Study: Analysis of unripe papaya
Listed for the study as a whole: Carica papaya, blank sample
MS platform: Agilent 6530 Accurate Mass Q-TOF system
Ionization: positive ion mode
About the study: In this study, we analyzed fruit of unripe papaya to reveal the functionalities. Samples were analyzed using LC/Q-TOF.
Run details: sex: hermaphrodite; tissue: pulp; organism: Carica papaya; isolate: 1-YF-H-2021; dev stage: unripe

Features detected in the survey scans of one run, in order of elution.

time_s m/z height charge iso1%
165 179.048 1.8e3 - -
165 360.148 1.3e3 - -
165 186.074 1.4e3 - -
165 275.094 2.4e3 1 28
165 183.047 2.1e3 - -
165 149.955 2.0e3 - -
165 280.994 1.9e3 - -
166 203.000 2.8e3 - -
166 330.060 2.0e3 - -
166 330.057 2.4e3 - -
166 277.104 1.4e3 - -
166 198.028 1.5e3 - -
166 265.027 1.3e3 - -
167 275.096 2.8e3 - -
168 183.051 1.9e3 - -
168 314.095 1.7e3 - -
168 301.007 1.4e3 - -
168 140.955 1.3e3 - -
168 207.054 1.3e3 - -
168 219.026 2.0e3 - -
168 143.010 1.6e3 - -
168 224.075 1.6e3 - -
169 162.076 1.5e3 - -
169 168.051 2.7e3 - -
169 277.101 1.5e3 - -
170 301.010 1.3e3 - -
170 151.036 3.8e3 - -
170 312.112 3.4e3 - -
170 203.001 2.4e3 - -
170 175.110 2.4e3 - -
170 208.063 1.3e3 - -
170 307.588 2.7e3 - -
170 471.152 1.5e3 - -
170 277.033 1.3e3 - -
171 256.102 3.4e3 1 15
171 251.068 2.6e3 - -
171 189.040 1.9e3 - -
171 296.125 1.5e3 - -
171 248.110 1.3e3 - -
171 265.024 1.5e3 - -
172 182.979 1.3e3 - -
172 203.050 2.8e3 - -
172 312.108 2.5e3 - -
173 130.968 1.6e3 - -
173 959.963 3.4e3 - -
173 97.969 3.2e3 - -
173 143.013 1.6e3 - -
174 158.000 1.9e3 - -
174 389.107 1.4e3 - -
174 471.145 1.9e3 - -
174 151.950 1.7e3 - -
174 379.103 1.5e3 - -
174 150.057 3.1e3 - -
175 388.613 2.6e3 - -
175 202.998 1.9e3 - -
175 388.607 3.0e3 1 16
175 248.107 1.3e3 - -
175 151.033 3.8e3 - -
175 312.111 3.2e3 - -
175 469.136 1.6e3 2 54
175 113.963 1.6e3 - -
175 147.071 1.5e3 - -
175 250.046 1.3e3 - -
176 200.127 2.5e3 - -
176 203.045 1.3e3 - -
177 304.057 1.4e3 - -
177 218.138 2.3e3 - -
177 437.975 1.4e3 - -
177 256.093 1.3e3 - -
177 139.004 4.1e3 - -
177 166.122 3.2e3 - -
177 193.036 3.1e3 - -
177 268.104 3.1e3 - -
177 157.016 2.2e3 - -
177 198.028 2.0e3 - -
177 229.976 2.0e3 - -
177 395.072 1.8e3 - -
177 242.154 1.4e3 - -
177 211.069 1.4e3 - -
177 130.963 1.3e3 - -
177 307.086 3.2e3 - -
177 287.980 2.6e3 - -
177 166.060 2.6e3 - -
177 190.106 2.5e3 - -
177 111.009 2.3e3 - -
177 244.152 1.9e3 - -
177 219.136 1.7e3 - -
177 390.210 1.6e3 - -
177 250.044 1.5e3 - -
177 410.164 1.5e3 - -
178 175.024 3.7e3 - -
178 147.041 3.1e3 - -
178 284.098 3.0e3 - -
178 152.056 3.0e3 - -
178 84.045 2.9e3 - -
178 434.237 2.3e3 - -
178 244.155 1.9e3 - -
178 259.093 1.8e3 - -
178 113.033 1.4e3 - -
178 450.113 2.4e3 1 33
178 289.059 3.1e3 - -
178 450.121 2.1e3 - -
178 380.117 2.0e3 - -
178 256.038 1.7e3 - -
178 161.068 1.3e3 - -
178 248.147 3.2e3 - -
178 119.049 1.9e3 - -
178 362.135 1.6e3 - -
178 407.031 1.4e3 - -
178 220.081 1.3e3 - -
179 175.107 1.4e3 - -
179 295.293 2.4e3 - -
179 206.102 2.1e3 - -
179 247.130 1.7e3 - -
179 321.084 1.7e3 - -
179 307.185 2.2e3 - -
179 261.109 2.2e3 - -
179 214.144 1.6e3 - -
180 256.035 1.5e3 - -
180 321.081 2.4e3 - -
181 186.076 1.6e3 - -
181 420.113 3.5e3 - -
182 158.004 2.2e3 - -
182 143.006 1.5e3 - -
182 266.124 3.3e3 - -
182 134.108 1.4e3 - -
182 127.070 4.0e3 - -
183 264.143 3.0e3 - -
183 264.146 3.6e3 - -
183 224.079 1.9e3 - -
184 307.083 2.1e3 - -
184 128.952 1.5e3 - -
184 182.979 1.5e3 - -
184 224.076 2.0e3 - -
184 112.006 1.8e3 - -
185 158.967 4.0e3 - -
186 168.051 2.9e3 - -
186 210.149 2.2e3 - -
187 130.965 1.8e3 - -
187 151.950 1.4e3 - -
187 140.956 1.3e3 - -
187 81.938 1.3e3 - -
187 266.123 1.9e3 - -
187 158.004 1.5e3 - -
187 170.047 1.3e3 - -
188 198.098 2.4e3 - -
188 202.999 1.6e3 - -
188 128.954 1.8e3 - -
188 170.045 1.3e3 - -
188 133.063 1.5e3 - -
188 152.036 1.4e3 - -
188 143.002 2.0e3 - -
188 130.968 1.4e3 - -
189 122.964 2.1e3 - -
189 163.060 1.4e3 - -
190 145.048 4.2e3 - -
190 203.047 1.7e3 - -
191 264.144 2.2e3 - -
191 342.139 1.3e3 - -
192 203.051 1.7e3 - -
192 202.997 1.5e3 - -
192 217.118 1.7e3 - -
193 129.019 1.4e3 - -
194 264.141 2.4e3 - -
194 151.095 3.3e3 - -
195 182.029 3.2e3 - -
195 213.979 1.4e3 - -
195 87.100 2.8e3 - -
196 134.105 1.6e3 - -
196 182.977 1.4e3 - -
198 264.145 2.7e3 - -
198 153.948 1.3e3 - -
199 133.062 1.5e3 - -
199 129.018 1.3e3 - -
199 140.953 1.3e3 - -
200 151.947 1.3e3 - -
201 163.062 1.3e3 - -
201 342.190 2.9e3 - -
201 143.002 2.0e3 - -
201 185.063 1.6e3 - -
201 264.144 2.0e3 - -
201 140.957 1.3e3 - -
202 130.965 1.5e3 - -
203 153.033 1.3e3 - -
203 151.951 1.3e3 - -
204 158.001 2.2e3 - -
204 264.143 1.5e3 - -
206 184.056 1.6e3 - -
206 149.950 2.4e3 - -
206 112.006 1.7e3 - -
206 294.152 1.3e3 - -
207 112.006 2.2e3 - -
207 130.965 1.9e3 - -
207 249.043 2.0e3 1 22
207 140.956 1.5e3 - -
207 145.048 2.1e3 - -
207 146.080 1.5e3 - -
208 203.050 1.8e3 - -
208 133.064 1.3e3 - -
208 168.049 3.2e3 - -
209 158.002 1.7e3 - -
209 96.961 1.6e3 - -
210 143.001 2.3e3 - -
210 122.965 2.2e3 - -
211 151.948 1.7e3 - -
211 180.086 2.5e3 - -
212 202.997 1.4e3 - -
213 223.985 1.3e3 - -
213 198.096 2.2e3 - -
214 203.000 1.3e3 - -
215 182.976 1.5e3 - -
216 140.954 1.3e3 - -
217 249.043 1.7e3 - -
217 85.028 1.6e3 - -
218 153.946 1.3e3 - -
218 128.952 1.4e3 - -
219 203.049 2.0e3 - -
219 152.035 1.3e3 - -
219 182.979 1.7e3 - -
220 122.963 2.0e3 - -
222 143.002 2.2e3 - -
222 158.001 2.2e3 - -
222 130.965 1.8e3 - -
222 96.961 1.7e3 - -
223 128.027 1.5e3 - -
223 129.019 1.3e3 - -
225 149.952 3.0e3 - -
225 180.084 2.4e3 - -
226 143.003 1.8e3 - -
226 202.998 1.7e3 - -
227 203.050 1.9e3 - -
227 249.043 1.4e3 - -
227 273.184 1.4e3 - -
227 128.950 1.3e3 - -
229 158.001 2.3e3 - -
229 180.085 2.1e3 - -
229 152.034 1.3e3 - -
231 252.121 3.6e3 - -
231 128.950 1.8e3 - -
231 182.975 1.5e3 - -
232 223.986 1.4e3 - -
233 175.975 1.4e3 - -
236 252.121 1.9e3 - -
237 203.054 1.4e3 - -
237 198.098 1.6e3 - -
238 130.965 1.8e3 - -
238 140.953 1.3e3 - -
238 272.181 1.8e3 - -
239 142.999 2.2e3 - -
240 122.963 2.4e3 - -
240 252.121 1.6e3 - -
243 182.980 1.6e3 - -
243 252.121 1.5e3 - -
243 271.136 1.3e3 - -
244 152.035 1.4e3 - -
244 198.095 1.6e3 - -
245 143.001 2.5e3 - -
246 203.050 2.4e3 - -
246 128.954 1.4e3 - -
246 198.098 1.4e3 - -
247 145.047 1.6e3 - -
248 198.096 1.6e3 - -
249 153.950 1.3e3 - -
251 180.136 2.1e3 - -
252 151.948 2.0e3 - -
252 249.042 1.3e3 - -
252 128.026 1.5e3 - -
254 182.978 1.6e3 - -
254 180.135 1.5e3 - -
255 228.157 2.6e3 - -
256 129.021 1.5e3 - -
257 180.086 1.7e3 - -
258 122.964 2.4e3 - -
258 198.097 1.6e3 - -
260 145.046 1.5e3 - -
261 153.949 1.3e3 - -
261 151.950 1.6e3 - -
261 128.952 1.5e3 - -
262 129.023 1.3e3 - -
264 203.052 1.9e3 - -
264 152.037 1.2e3 - -
265 84.960 3.1e3 - -
265 128.026 1.3e3 - -
267 182.977 1.5e3 - -
269 129.024 1.5e3 - -
269 923.008 1.3e3 - -
270 145.048 2.4e3 - -
270 130.966 1.8e3 - -
270 182.982 1.7e3 - -
273 152.036 1.3e3 - -
274 143.002 2.3e3 - -
275 283.263 1.4e3 - -
276 198.099 1.3e3 - -
277 128.025 1.4e3 - -
278 158.002 2.4e3 - -
278 182.977 1.5e3 - -
278 182.981 1.9e3 - -
279 122.964 1.9e3 - -
282 152.038 1.3e3 - -
283 182.978 1.3e3 - -
285 153.949 1.4e3 - -
285 115.038 2.7e3 - -
286 203.050 1.4e3 - -
287 182.980 1.9e3 - -
287 310.128 3.3e3 1 25
287 158.001 2.2e3 - -
288 143.001 2.5e3 - -
289 168.050 3.1e3 - -
290 186.956 1.3e3 - -
290 112.006 2.2e3 - -
292 151.950 1.8e3 - -
292 168.053 2.7e3 - -
292 180.088 1.6e3 - -
292 198.097 1.5e3 - -
294 310.128 3.4e3 - -
294 329.141 2.4e3 - -
295 270.132 2.8e3 - -
295 203.052 1.9e3 - -
296 270.136 2.8e3 - -
296 329.138 2.0e3 - -
296 153.032 1.3e3 - -
296 180.085 1.8e3 - -
299 85.029 1.3e3 - -
299 185.064 1.4e3 - -
299 310.126 2.5e3 - -
301 273.187 3.1e3 - -
302 198.096 1.3e3 - -
303 203.050 1.9e3 - -
303 175.975 1.4e3 - -
303 153.948 1.3e3 - -
303 128.025 1.3e3 - -
304 182.978 1.9e3 - -
304 130.966 2.1e3 - -
305 152.035 1.3e3 - -
306 143.000 3.0e3 - -
306 158.001 2.4e3 - -
307 129.022 1.4e3 - -
308 145.046 1.4e3 - -
311 273.186 2.1e3 - -
311 198.095 1.6e3 - -
312 203.051 1.8e3 - -
312 175.975 1.6e3 - -
315 182.977 1.6e3 - -
318 182.978 1.6e3 - -
319 128.951 1.7e3 - -
321 195.121 2.2e3 - -
322 203.049 1.9e3 - -
323 310.129 1.6e3 - -
325 131.047 2.0e3 - -
326 121.083 3.1e3 - -
326 128.026 1.4e3 - -
327 182.977 1.7e3 - -
328 329.142 1.3e3 - -
328 195.120 1.3e3 - -
329 168.085 1.4e3 - -
329 198.095 1.4e3 - -
329 149.056 1.5e3 - -
330 223.988 1.3e3 - -
331 152.034 1.3e3 - -
333 158.000 2.3e3 - -
334 128.027 1.3e3 - -
334 129.020 1.4e3 - -
336 182.979 2.0e3 - -
337 158.000 2.3e3 - -
338 153.948 1.3e3 - -
338 182.979 2.0e3 - -
340 128.024 1.3e3 - -
342 130.965 1.8e3 - -
342 180.085 1.7e3 - -
342 152.036 1.3e3 - -
344 203.050 2.2e3 - -
345 152.038 1.5e3 - -
345 198.096 1.5e3 - -
346 96.961 1.9e3 - -
346 182.979 1.6e3 - -
346 129.022 1.3e3 - -
346 175.974 1.5e3 - -
349 152.036 1.4e3 - -
350 223.987 1.4e3 - -
350 128.950 1.4e3 - -
352 140.955 1.3e3 - -
352 116.053 1.3e3 - -
352 128.025 1.5e3 - -
352 232.977 1.3e3 - -
352 272.186 1.3e3 - -
353 175.976 1.3e3 - -
356 158.000 2.3e3 - -
357 128.951 1.4e3 - -
357 128.026 1.4e3 - -
358 158.003 2.0e3 - -
359 182.975 1.7e3 - -
359 152.036 1.3e3 - -
360 272.184 1.3e3 - -
364 153.948 1.4e3 - -
365 182.978 2.0e3 - -
366 203.051 1.8e3 - -
369 68.982 1.4e3 - -
369 198.094 1.4e3 - -
372 152.033 1.4e3 - -
376 151.949 2.2e3 - -
